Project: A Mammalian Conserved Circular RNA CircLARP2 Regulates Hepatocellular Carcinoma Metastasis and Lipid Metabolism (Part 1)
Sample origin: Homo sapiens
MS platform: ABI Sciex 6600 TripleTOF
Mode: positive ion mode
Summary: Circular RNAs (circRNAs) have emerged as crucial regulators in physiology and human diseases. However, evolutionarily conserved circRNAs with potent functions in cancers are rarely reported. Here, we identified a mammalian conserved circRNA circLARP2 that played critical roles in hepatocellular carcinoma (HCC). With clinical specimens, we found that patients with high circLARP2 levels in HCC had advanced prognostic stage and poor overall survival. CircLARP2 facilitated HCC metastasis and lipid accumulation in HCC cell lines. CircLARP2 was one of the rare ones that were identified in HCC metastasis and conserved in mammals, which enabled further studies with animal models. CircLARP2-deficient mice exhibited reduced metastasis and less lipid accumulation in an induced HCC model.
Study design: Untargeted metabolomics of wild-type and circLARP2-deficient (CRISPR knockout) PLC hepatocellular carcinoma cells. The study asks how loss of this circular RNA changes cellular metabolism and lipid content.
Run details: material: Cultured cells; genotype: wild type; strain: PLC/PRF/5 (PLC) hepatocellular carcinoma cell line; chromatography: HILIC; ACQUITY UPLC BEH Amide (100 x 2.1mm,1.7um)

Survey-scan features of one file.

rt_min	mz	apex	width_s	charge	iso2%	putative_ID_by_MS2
10.43	734.568	3.4e9	6	1	11
10.43	731.605	6.5e8	6	1	11	C41H84N2O6P+
10.43	730.537	7.0e7	7	1	-	C40H77NO8P+
10.43	700.526	6.1e7	8	-	-
10.43	1468.128	5.7e7	5	1	52
10.43	605.549	4.4e7	7	1	16	C39H73O4+
10.43	589.518	3.2e7	7	1	-
10.44	776.557	4.9e7	6	1	13	C45H79NO7P+
10.45	1494.145	1.4e8	5	1	46
10.46	730.573	8.9e7	7	-	-
10.46	862.630	6.0e7	6	1	17	C50H88NO8P [M+H]+
10.50	731.575	3.0e7	5	-	-
10.51	760.583	1.3e10	10	1	13	C42H82NO8P [M+H]+
10.51	1522.167	4.5e8	8	1	-
10.55	1520.161	9.9e8	8	1	-
10.55	1524.174	4.6e7	7	-	-
10.61	1546.176	3.5e8	8	1	51
10.63	810.599	1.9e8	7	1	-	C46H84NO8P [M+H]+
10.64	792.552	3.5e8	6	1	15	PE 40:6, C45H78NO8P [M+H]+
10.64	651.533	8.8e7	6	1	13	C43H72O5 [M+H-H2O]+
10.65	1578.144	3.7e7	5	1	41
10.67	786.598	7.6e9	10	1	13	C44H85NO8P+
10.67	1572.192	2.8e8	8	1	54
10.67	836.614	1.3e8	8	1	14
10.69	605.549	5.2e7	9	-	-	C39H73O4+
10.69	790.558	4.8e7	13	1	-
10.70	264.268	7.4e7	6	1	-
10.71	520.508	3.2e8	6	1	7	Cer 34:1;O2, C34H67NO3 [M+H-H2O]+
10.71	538.518	7.6e7	6	1	10	Cer 34:1;O2, C34H67NO3 [M+H]+
10.73	732.588	2.6e8	8	1	10	C41H82NO7P [M+H]+
10.74	776.557	5.7e7	8	1	17	C45H79NO7P+
10.74	808.581	3.6e7	10	1	-
10.74	738.542	3.3e7	7	1	17
10.75	756.588	3.2e7	8	1	-	C43H83NO7P+
10.76	758.603	1.3e8	8	1	-
10.76	768.551	4.7e7	8	1	20
10.76	771.607	4.3e7	15	1	-
10.76	782.604	3.5e7	11	1	-
10.79	818.604	6.2e8	7	1	-	PC O-40:7, C48H84NO7P [M+H]+
10.79	750.541	1.5e8	8	1	-
10.80	748.583	5.4e8	9	1	12	C41H82NO8P [M+H]+
10.80	770.603	9.3e7	15	-	-
10.81	631.565	7.0e7	7	1	14
10.84	718.572	5.6e7	7	-	-	PC O-32:1, C40H80NO7P [M+H]+
10.85	812.614	5.6e8	10	1	15	C46H87NO8P+
10.85	768.588	2.3e8	7	1	-	PC O-36:4, C44H82NO7P [M+H]+
10.85	796.619	1.5e8	9	1	10
10.85	726.542	6.2e7	7	1	11
10.89	1436.066	1.4e8	6	1	43
10.89	794.604	1.3e8	13	1	-	C46H84NO7P [M+H]+
10.89	733.621	4.8e7	7	1	11	C41H85N2O6P [M+H]+
10.90	718.536	1.5e9	7	1	11
10.90	577.518	7.2e8	6	1	9	C37H69O4+
10.90	663.452	5.7e8	6	1	12
10.90	708.510	1.1e8	6	1	13
10.90	607.390	6.5e7	6	1	10
10.90	809.652	4.5e7	8	1	13
10.94	1462.081	9.9e7	6	1	44
10.94	1486.082	7.8e7	5	1	88
10.94	764.573	6.1e7	6	1	-
10.94	680.479	4.3e7	6	1	13	C42H67NO4P+
10.94	688.526	3.9e7	8	1	-	C38H74NO7P [M+H]+
10.94	738.542	3.8e7	7	1	-	C42H77NO7P+
10.96	768.552	8.0e8	6	1	13
10.96	820.619	4.4e8	9	1	-	C48H86NO7P [M+H]+
10.96	627.533	2.3e8	6	1	10	C41H71O4+
10.97	1512.097	7.6e7	5	1	47
10.97	846.635	7.0e7	9	1	-	C50H88NO7P [M+H]+
11.00	744.552	1.1e9	8	1	12
11.00	794.567	1.1e8	6	1	17	C45H81NO8P+
11.01	718.572	2.4e9	7	1	-	C40H80NO7P [M+H]+
11.01	603.533	4.3e8	8	1	10	C39H71O4+
11.01	1489.098	6.4e7	7	-	-
11.01	1436.143	3.4e7	5	1	35
11.05	1462.158	6.6e7	5	1	57
11.06	568.565	5.9e7	7	1	8	C36H74NO3+
11.06	836.614	3.3e7	7	1	-
11.08	744.588	4.3e9	8	1	-
11.08	1488.172	1.6e8	5	1	55
11.09	1518.183	6.0e7	7	1	-
11.12	774.599	1.3e9	10	1	12
11.12	794.604	3.1e8	7	1	-	C46H84NO7P [M+H]+
11.12	822.634	1.6e8	8	1	12
11.12	1514.188	5.0e7	7	1	-
11.12	1465.174	3.4e7	8	-	-
11.16	720.588	1.3e9	8	1	11	C40H83NO7P+
11.16	770.604	1.0e9	9	1	-
11.16	800.615	5.0e8	10	1	14	C45H86NO8P [M+H]+
11.16	745.556	6.6e7	5	-	-
11.16	1491.189	6.1e7	11	-	-
11.16	1520.209	3.5e7	19	1	-
11.16	635.539	3.5e7	7	1	14
11.17	776.557	4.5e8	7	1	-	C45H79NO7P+
11.19	1466.186	5.1e7	8	1	41
11.19	1516.200	3.9e7	14	1	-
11.22	726.541	7.9e7	7	1	10
11.22	752.557	4.4e7	22	-	-
11.24	746.604	6.0e9	11	1	12
11.26	1492.202	1.9e8	8	1	44
11.28	768.586	6.4e7	11	1	-
